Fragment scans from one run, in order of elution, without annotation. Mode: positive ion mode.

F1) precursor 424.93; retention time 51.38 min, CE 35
145.14:146; 185.93:146; 283.84:242; 305.05:260;
307.07:500; 325.20:907; 374.58:426; 388.78:454;
405.86:177; 406.48:238; 407.43:999

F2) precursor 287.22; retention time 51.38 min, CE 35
113.04:435; 205.22:118; 227.06:118; 243.90:246;
245.69:242; 269.09:999; 287.10:143

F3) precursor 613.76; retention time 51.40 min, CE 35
220.79:206; 305.38:136; 339.16:105; 357.19:739;
539.62:276; 542.48:206; 550.94:496; 554.10:477;
566.97:342; 568.73:999; 596.70:105

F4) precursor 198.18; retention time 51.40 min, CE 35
58.96:62; 72.23:174; 78.84:241; 80.95:402;
82.02:130; 83.04:748; 84.97:106; 90.93:226;
92.86:465; 96.91:627; 99.97:361; 105.12:115;
106.98:905; 109.00:838; 109.97:54; 110.99:933;
114.00:547; 121.09:992; 123.27:195; 125.27:536;
128.00:369; 135.06:134; 139.23:121; 146.91:138;
155.89:356; 156.81:205; 177.18:160; 180.25:108;
188.86:999

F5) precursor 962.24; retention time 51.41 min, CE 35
898.52:711; 923.93:999

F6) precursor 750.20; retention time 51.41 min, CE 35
732.20:999; 749.90:800

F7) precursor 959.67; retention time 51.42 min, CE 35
869.49:999; 899.85:668

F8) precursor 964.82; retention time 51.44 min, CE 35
467.05:123; 825.42:470; 938.42:88; 952.03:999

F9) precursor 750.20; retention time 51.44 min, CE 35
600.11:506; 659.22:227; 709.03:602; 712.50:314;
723.95:531; 729.75:999; 730.38:377; 732.03:938

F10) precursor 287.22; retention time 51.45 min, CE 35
125.02:39; 149.17:120; 161.07:77; 174.97:62;
185.25:69; 199.09:238; 223.04:320; 227.06:52;
229.42:60; 233.32:66; 245.96:162; 251.35:48;
252.93:116; 256.41:88; 269.13:999; 270.23:188

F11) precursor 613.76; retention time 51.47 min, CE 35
311.77:957; 383.25:925; 400.70:240; 455.16:441;
532.71:616; 535.41:999; 567.93:239; 577.60:568;
595.18:315

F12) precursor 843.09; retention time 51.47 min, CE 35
762.86:869; 782.23:492; 782.84:636; 822.04:999;
824.72:308

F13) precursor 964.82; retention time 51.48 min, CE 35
304.01:551; 604.89:999; 823.54:678; 833.83:301

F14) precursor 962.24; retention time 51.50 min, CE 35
831.51:999; 926.35:210

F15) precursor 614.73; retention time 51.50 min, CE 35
372.14:549; 579.21:573; 614.84:999

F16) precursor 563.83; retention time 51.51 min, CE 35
175.11:179; 273.73:192; 313.06:167; 321.08:395;
327.95:425; 353.96:152; 369.42:287; 499.40:557;
517.52:999; 525.82:181; 528.46:442; 539.80:154

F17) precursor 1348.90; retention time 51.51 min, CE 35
695.91:809; 1250.95:999

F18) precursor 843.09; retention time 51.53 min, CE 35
752.32:271; 797.35:212; 824.71:436; 829.77:999

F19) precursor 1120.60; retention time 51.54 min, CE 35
963.67:999

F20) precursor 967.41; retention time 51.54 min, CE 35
759.01:999

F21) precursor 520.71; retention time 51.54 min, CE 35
255.21:206; 398.45:606; 444.95:526; 461.65:279;
474.36:882; 476.12:746; 491.49:635; 502.32:899;
502.93:999

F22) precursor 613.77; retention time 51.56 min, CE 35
224.81:106; 295.06:821; 349.29:627; 411.42:380;
412.22:418; 491.13:140; 557.01:537; 582.34:151;
595.19:152; 596.12:255; 605.44:999

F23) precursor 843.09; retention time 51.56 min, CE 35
263.43:237; 485.24:140; 685.97:999

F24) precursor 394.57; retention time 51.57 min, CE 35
127.00:84; 152.13:75; 166.97:54; 169.04:173;
218.18:61; 221.14:72; 236.22:37; 243.19:46;
307.38:60; 311.13:40; 313.05:97; 314.18:54;
324.38:49; 331.91:76; 349.53:47; 353.64:183;
354.68:122; 357.39:37; 358.41:120; 365.52:128;
376.26:149; 377.13:999

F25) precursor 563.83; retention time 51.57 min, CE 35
244.98:271; 313.13:130; 370.79:140; 381.64:88;
406.51:615; 457.54:489; 491.56:191; 535.31:93;
540.37:268; 544.66:698; 545.44:338; 546.16:312;
547.45:999

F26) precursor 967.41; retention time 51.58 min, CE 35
928.69:999

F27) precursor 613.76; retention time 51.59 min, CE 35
472.15:757; 497.70:627; 542.25:559; 571.05:999;
572.13:559

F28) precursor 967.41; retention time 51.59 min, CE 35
648.79:999

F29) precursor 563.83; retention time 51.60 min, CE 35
160.70:141; 527.14:250; 547.38:690; 554.13:999;
559.86:538

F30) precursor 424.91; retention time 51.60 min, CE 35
190.04:153; 205.21:114; 227.39:183; 235.49:170;
249.20:280; 327.55:272; 365.25:105; 366.30:358;
384.40:66; 389.11:242; 393.34:123; 406.19:241;
407.28:999; 408.54:90; 425.17:154

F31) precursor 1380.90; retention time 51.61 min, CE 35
438.86:999

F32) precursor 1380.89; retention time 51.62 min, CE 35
1259.48:999

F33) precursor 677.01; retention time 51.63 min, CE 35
361.17:999; 385.47:405; 527.86:350; 532.79:208;
613.58:349; 627.21:517

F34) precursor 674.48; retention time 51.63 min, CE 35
285.24:730; 426.20:289; 656.06:999

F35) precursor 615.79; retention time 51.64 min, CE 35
511.44:335; 555.14:595; 596.99:860; 598.49:999;
606.07:539

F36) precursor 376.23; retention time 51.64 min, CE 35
132.35:64; 141.04:70; 186.47:83; 191.04:237;
227.39:149; 242.40:104; 271.22:101; 272.03:77;
293.08:105; 305.30:484; 308.57:281; 316.85:46;
322.98:79; 326.84:141; 334.93:621; 340.23:171;
341.11:999; 345.40:90; 352.73:140; 355.46:446;
358.05:116; 358.85:203

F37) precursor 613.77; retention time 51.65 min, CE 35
577.11:999; 596.24:902

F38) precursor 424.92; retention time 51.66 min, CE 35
175.09:125; 181.01:232; 248.81:88; 283.30:191;
291.40:214; 297.29:246; 299.22:500; 351.35:527;
366.23:313; 383.13:181; 406.35:220; 407.46:999

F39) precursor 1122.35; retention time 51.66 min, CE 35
659.49:168; 778.07:999; 878.22:172; 879.44:96;
890.19:430; 990.06:716; 1012.59:381; 1122.07:443

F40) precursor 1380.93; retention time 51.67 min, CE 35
625.29:999; 1214.78:243; 1275.29:766

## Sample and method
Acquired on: LTQ-FT (Thermo Fisher Scientific)
This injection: blank or medium control
Dataset: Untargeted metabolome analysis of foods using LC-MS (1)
